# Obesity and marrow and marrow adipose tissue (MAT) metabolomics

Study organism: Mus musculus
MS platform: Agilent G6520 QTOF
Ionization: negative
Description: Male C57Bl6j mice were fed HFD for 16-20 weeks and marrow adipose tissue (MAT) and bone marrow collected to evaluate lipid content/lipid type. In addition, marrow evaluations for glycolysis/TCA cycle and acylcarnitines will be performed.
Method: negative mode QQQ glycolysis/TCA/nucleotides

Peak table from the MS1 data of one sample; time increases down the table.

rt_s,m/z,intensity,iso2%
467,1100.692,1.7e3,-
467,420.944,1.6e3,-
468,632.936,5.6e3,-
468,552.948,3.6e3,-
468,404.971,2.8e3,-
468,859.817,2.4e3,-
468,798.869,2.3e3,-
468,608.904,2.3e3,-
468,733.879,2.3e3,-
468,736.880,2.2e3,-
468,651.903,2.1e3,-
468,1128.699,2.1e3,-
468,851.836,2.1e3,-
468,990.827,2.0e3,-
468,689.870,2.0e3,-
468,945.772,1.8e3,-
468,929.785,1.8e3,-
468,1166.677,1.7e3,-
468,1138.727,1.6e3,-
469,591.018,4.3e3,-
469,526.985,3.9e3,-
469,932.833,2.9e3,-
469,615.956,2.9e3,-
469,763.887,2.7e3,-
469,764.857,2.6e3,-
469,798.856,2.5e3,-
469,681.906,2.4e3,-
469,657.929,2.3e3,-
469,1040.730,2.3e3,-
469,709.891,2.2e3,-
469,724.869,2.2e3,-
469,1006.741,2.1e3,-
469,962.778,1.9e3,-
469,1058.719,1.8e3,-
469,856.831,1.8e3,-
469,776.817,1.8e3,-
469,1042.742,1.8e3,-
469,690.887,1.8e3,-
469,1064.715,1.8e3,-
469,701.865,1.8e3,-
469,1192.680,1.7e3,-
469,759.857,1.6e3,-
470,672.924,4.3e3,-
470,692.886,3.2e3,-
470,974.824,3.0e3,-
470,698.879,2.9e3,-
470,804.847,2.5e3,-
470,688.887,2.5e3,-
470,634.914,2.4e3,-
470,818.838,2.3e3,-
470,715.028,2.3e3,-
470,1028.735,2.2e3,-
470,871.824,2.0e3,-
470,1106.703,1.9e3,-
470,847.823,1.9e3,-
470,848.816,1.9e3,-
470,1036.727,1.9e3,-
470,775.839,1.9e3,-
470,994.750,1.9e3,-
470,1012.740,1.8e3,-
470,854.820,1.8e3,-
470,917.796,1.7e3,-
470,758.843,1.7e3,-
470,1054.733,1.7e3,-
470,1101.717,1.7e3,-
470,713.862,1.7e3,-
471,738.899,5.4e3,-
471,592.922,3.2e3,-
471,778.918,3.2e3,-
471,566.895,2.9e3,-
471,668.887,2.7e3,-
471,610.907,2.7e3,-
471,608.988,2.6e3,-
471,730.860,2.5e3,-
471,998.785,2.4e3,-
471,1070.711,2.3e3,-
471,836.835,2.3e3,-
471,528.905,2.3e3,-
471,1080.746,2.2e3,-
471,910.797,2.2e3,-
471,1032.806,2.1e3,-
471,1030.742,2.1e3,-
471,912.801,2.0e3,-
471,676.873,2.0e3,-
471,750.872,1.9e3,-
471,1084.717,1.8e3,-
471,1118.703,1.8e3,-
471,1082.702,1.8e3,-
471,1158.695,1.7e3,-
472,720.934,6.2e3,-
472,633.029,6.0e3,-
472,484.977,5.4e3,-
472,470.944,4.2e3,-
472,322.969,3.7e3,-
472,198.974,3.6e3,-
472,616.896,2.9e3,-
472,803.884,2.7e3,-
472,682.862,2.6e3,-
472,1056.786,2.4e3,-
472,956.802,2.4e3,-
